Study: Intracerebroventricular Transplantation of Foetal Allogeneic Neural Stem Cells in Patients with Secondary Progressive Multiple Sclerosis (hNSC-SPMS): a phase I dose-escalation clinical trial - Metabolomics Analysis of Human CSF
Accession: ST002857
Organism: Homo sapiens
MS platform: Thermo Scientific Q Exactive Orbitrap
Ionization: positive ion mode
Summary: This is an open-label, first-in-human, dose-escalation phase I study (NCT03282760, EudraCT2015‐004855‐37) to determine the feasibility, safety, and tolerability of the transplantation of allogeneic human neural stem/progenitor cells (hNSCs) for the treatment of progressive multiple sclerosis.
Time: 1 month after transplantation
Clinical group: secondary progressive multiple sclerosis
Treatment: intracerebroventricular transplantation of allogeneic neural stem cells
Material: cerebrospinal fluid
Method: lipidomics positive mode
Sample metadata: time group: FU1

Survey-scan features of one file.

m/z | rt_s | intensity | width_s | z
305.1092 | 90 | 3.3e4 | 14 | -
996.6823 | 92 | 1.6e5 | 4 | -
345.0671 | 92 | 1.0e5 | 13 | -
339.2888 | 92 | 9.2e4 | 15 | -
707.4896 | 92 | 7.9e4 | 12 | -
489.1451 | 93 | 2.5e5 | 5 | -
133.0128 | 93 | 2.4e5 | 6 | -
253.0160 | 93 | 2.4e5 | 8 | -
177.1255 | 93 | 2.3e5 | 10 | -
308.0254 | 93 | 2.0e5 | 10 | -
125.1002 | 93 | 1.9e5 | 8 | -
266.0867 | 93 | 1.8e5 | 10 | -
496.1699 | 93 | 1.5e5 | 6 | -
253.9963 | 93 | 1.5e5 | 10 | -
208.0399 | 93 | 1.3e5 | 8 | -
675.4669 | 93 | 1.3e5 | 10 | -
286.0089 | 93 | 1.3e5 | 10 | -
438.6142 | 93 | 1.3e5 | 8 | -
687.4777 | 93 | 1.2e5 | 9 | -
401.0751 | 93 | 1.1e5 | 12 | -
143.0551 | 93 | 9.5e4 | 72 | -
704.2105 | 93 | 8.6e4 | 46 | -
186.0793 | 94 | 2.4e5 | 110 | -
192.9796 | 94 | 2.1e5 | 10 | -
289.0761 | 94 | 2.1e5 | 7 | -
331.1053 | 94 | 2.0e5 | 13 | -
254.0138 | 94 | 1.9e5 | 6 | -
171.0313 | 94 | 1.5e5 | 8 | -
721.5014 | 94 | 1.5e5 | 13 | -
748.5171 | 94 | 1.5e5 | 10 | -
270.0683 | 94 | 1.4e5 | 7 | -
359.1360 | 94 | 1.3e5 | 5 | -
879.6059 | 94 | 1.2e5 | 11 | -
235.1177 | 94 | 1.1e5 | 11 | -
134.6394 | 94 | 1.1e5 | 11 | -
194.0704 | 94 | 1.0e5 | 7 | -
178.4755 | 94 | 9.3e4 | 7 | -
479.3194 | 94 | 7.3e4 | 17 | -
897.6183 | 94 | 7.0e4 | 15 | -
286.0991 | 96 | 2.5e5 | 11 | -
170.0341 | 96 | 2.4e5 | 10 | -
194.0298 | 96 | 2.4e5 | 8 | -
472.1023 | 96 | 2.3e5 | 8 | -
193.0501 | 96 | 1.7e5 | 10 | -
287.0965 | 96 | 1.6e5 | 11 | -
288.0787 | 96 | 1.5e5 | 10 | -
733.5087 | 96 | 1.5e5 | 7 | -
271.0654 | 96 | 1.2e5 | 11 | -
185.0855 | 96 | 1.0e5 | 36 | -
247.0118 | 96 | 1.0e5 | 7 | -
268.0888 | 96 | 9.4e4 | 16 | -
255.1075 | 96 | 8.5e4 | 13 | -
1054.7238 | 96 | 7.8e4 | 13 | -
435.1698 | 97 | 1.9e5 | 15 | -
357.2996 | 97 | 1.9e5 | 15 | -
473.0997 | 97 | 1.3e5 | 10 | -
482.1361 | 97 | 1.1e5 | 12 | -
431.3473 | 97 | 7.7e4 | 13 | -
361.0071 | 98 | 2.4e5 | 6 | -
433.0623 | 98 | 1.2e5 | 7 | -
473.0813 | 98 | 1.2e5 | 6 | -
382.0437 | 98 | 1.1e5 | 13 | -
466.1038 | 98 | 9.4e4 | 5 | -
397.2922 | 98 | 8.1e4 | 7 | -
374.0791 | 98 | 7.7e4 | 6 | -
373.2942 | 99 | 2.2e5 | 12 | -
435.0545 | 99 | 1.7e5 | 6 | -
390.3205 | 99 | 1.1e5 | 13 | -
354.2845 | 99 | 9.2e4 | 171 | -
526.3159 | 99 | 7.2e4 | 11 | -
265.2522 | 99 | 6.5e4 | 7 | -
473.2644 | 100 | 5.9e4 | 9 | -
669.2201 | 102 | 7.9e4 | 11 | -
387.3097 | 103 | 1.3e5 | 6 | -
419.2423 | 103 | 6.2e4 | 34 | -
614.1451 | 103 | 5.6e4 | 7 | -
635.1285 | 104 | 1.8e5 | 6 | 1
651.1016 | 104 | 1.3e5 | 5 | -
595.1361 | 104 | 1.3e5 | 6 | 1
262.9812 | 104 | 7.5e4 | 12 | -
337.0746 | 104 | 6.7e4 | 10 | -
389.0148 | 104 | 5.1e4 | 6 | -
367.0700 | 104 | 4.3e4 | 7 | -
556.4410 | 104 | 4.2e4 | 7 | -
447.0995 | 105 | 1.3e5 | 10 | -
329.0065 | 105 | 8.7e4 | 16 | -
303.0772 | 105 | 4.7e4 | 6 | -
452.3942 | 105 | 2.9e4 | 5 | -
218.1063 | 107 | 3.6e4 | 10 | -
413.2748 | 108 | 2.3e5 | 6 | -
521.1170 | 109 | 2.0e5 | 16 | 1
610.2374 | 109 | 1.6e5 | 5 | -
266.9898 | 109 | 1.0e5 | 10 | -
250.9667 | 109 | 9.0e4 | 13 | -
332.1189 | 109 | 8.4e4 | 21 | -
248.9807 | 109 | 7.8e4 | 9 | -
580.1031 | 109 | 7.5e4 | 6 | -
199.9989 | 110 | 1.6e5 | 82 | -
269.9772 | 110 | 1.3e5 | 12 | -
583.1110 | 110 | 1.0e5 | 5 | -
270.9747 | 110 | 9.2e4 | 10 | -
203.0874 | 112 | 5.4e4 | 9 | -
227.1058 | 112 | 4.1e4 | 10 | -
325.2348 | 113 | 2.0e5 | 10 | -
422.1330 | 113 | 1.3e5 | 10 | -
199.0388 | 113 | 4.5e4 | 14 | -
385.2426 | 114 | 1.7e5 | 6 | -
287.0967 | 114 | 1.5e5 | 11 | -
254.0139 | 114 | 1.1e5 | 16 | -
248.9873 | 114 | 1.0e5 | 16 | -
303.2525 | 114 | 1.0e5 | 12 | -
170.1174 | 114 | 7.8e4 | 187 | -
597.1144 | 114 | 7.7e4 | 7 | -
526.4315 | 114 | 7.3e4 | 11 | -
308.0253 | 115 | 2.4e5 | 6 | -
499.1272 | 115 | 2.4e5 | 6 | -
212.0804 | 115 | 2.2e5 | 7 | -
265.0889 | 115 | 2.2e5 | 10 | -
303.0545 | 115 | 2.2e5 | 9 | -
230.9978 | 115 | 2.1e5 | 11 | -
266.0864 | 115 | 2.0e5 | 12 | -
177.1252 | 115 | 2.0e5 | 6 | -
252.0346 | 115 | 1.9e5 | 12 | -
265.0189 | 115 | 1.9e5 | 11 | -
192.9797 | 115 | 1.9e5 | 9 | -
511.1859 | 115 | 1.7e5 | 5 | -
170.0340 | 115 | 1.7e5 | 6 | -
252.1480 | 115 | 1.7e5 | 7 | -
371.3024 | 115 | 1.7e5 | 17 | -
153.0031 | 115 | 1.6e5 | 7 | -
288.0789 | 115 | 1.6e5 | 7 | -
500.1285 | 115 | 1.5e5 | 4 | -
289.0758 | 115 | 1.5e5 | 7 | -
147.0623 | 115 | 1.4e5 | 13 | -
433.0839 | 115 | 1.4e5 | 11 | -
235.1176 | 115 | 1.4e5 | 9 | -
253.0162 | 115 | 1.4e5 | 10 | -
462.8570 | 115 | 1.4e5 | 6 | -
208.0396 | 115 | 1.4e5 | 11 | -
134.6393 | 115 | 1.3e5 | 7 | -
171.0312 | 115 | 1.3e5 | 5 | -
375.0767 | 115 | 1.1e5 | 36 | -
345.0674 | 115 | 1.1e5 | 18 | -
463.4110 | 115 | 1.1e5 | 6 | -
163.0604 | 115 | 1.0e5 | 11 | -
444.8602 | 115 | 9.8e4 | 5 | -
206.0439 | 115 | 9.4e4 | 7 | -
178.4753 | 115 | 9.4e4 | 5 | -
271.0654 | 115 | 9.3e4 | 17 | -
438.6140 | 115 | 9.3e4 | 6 | -
221.0845 | 115 | 9.2e4 | 21 | -
194.0297 | 115 | 9.2e4 | 7 | -
445.3843 | 115 | 9.2e4 | 6 | -
343.0125 | 115 | 9.1e4 | 16 | -
253.9961 | 115 | 9.1e4 | 12 | -
234.0064 | 115 | 8.9e4 | 10 | -
268.0887 | 115 | 8.7e4 | 10 | -
194.0471 | 115 | 8.6e4 | 7 | -
286.0087 | 115 | 8.3e4 | 10 | -
176.9847 | 115 | 7.8e4 | 9 | -
290.0578 | 115 | 7.5e4 | 12 | -
327.0563 | 115 | 6.1e4 | 32 | -
709.1472 | 117 | 2.4e5 | 5 | 1
213.0606 | 117 | 2.3e5 | 10 | -
522.2036 | 117 | 1.7e5 | 6 | -
482.4039 | 117 | 1.0e5 | 15 | -
329.0353 | 117 | 9.5e4 | 24 | -
181.0708 | 117 | 8.5e4 | 7 | -
545.0799 | 117 | 8.1e4 | 9 | -
670.2415 | 117 | 7.1e4 | 15 | -
745.2178 | 118 | 2.2e5 | 11 | 1
361.0248 | 118 | 1.7e5 | 9 | -
324.9852 | 118 | 1.7e5 | 7 | -
567.1014 | 118 | 1.1e5 | 6 | -
295.1750 | 118 | 9.0e4 | 7 | -
148.0649 | 118 | 7.7e4 | 22 | -
342.9978 | 118 | 6.8e4 | 9 | -
171.1488 | 118 | 5.8e4 | 25 | -
401.0752 | 119 | 2.4e5 | 6 | -
360.0271 | 119 | 2.3e5 | 9 | -
523.0691 | 119 | 2.1e5 | 5 | -
357.0486 | 119 | 2.1e5 | 18 | -
382.0434 | 119 | 2.0e5 | 6 | -
449.0962 | 119 | 1.8e5 | 6 | -
344.9765 | 119 | 1.5e5 | 7 | -
361.0066 | 119 | 1.0e5 | 10 | -
228.1955 | 119 | 7.6e4 | 74 | -
420.1529 | 120 | 2.3e5 | 5 | -
357.2998 | 120 | 9.8e4 | 12 | -
589.3270 | 121 | 2.0e5 | 6 | -
471.0597 | 121 | 1.5e5 | 7 | -
466.1042 | 121 | 1.0e5 | 7 | -
438.3783 | 121 | 7.7e4 | 16 | -
159.0326 | 123 | 1.0e5 | 72 | -
408.1164 | 123 | 6.1e4 | 11 | -
418.2217 | 123 | 4.7e4 | 9 | -
563.0908 | 125 | 1.7e5 | 15 | -
262.9811 | 125 | 5.4e4 | 10 | -
387.3096 | 126 | 2.3e5 | 6 | -
542.1020 | 126 | 8.2e4 | 7 | -
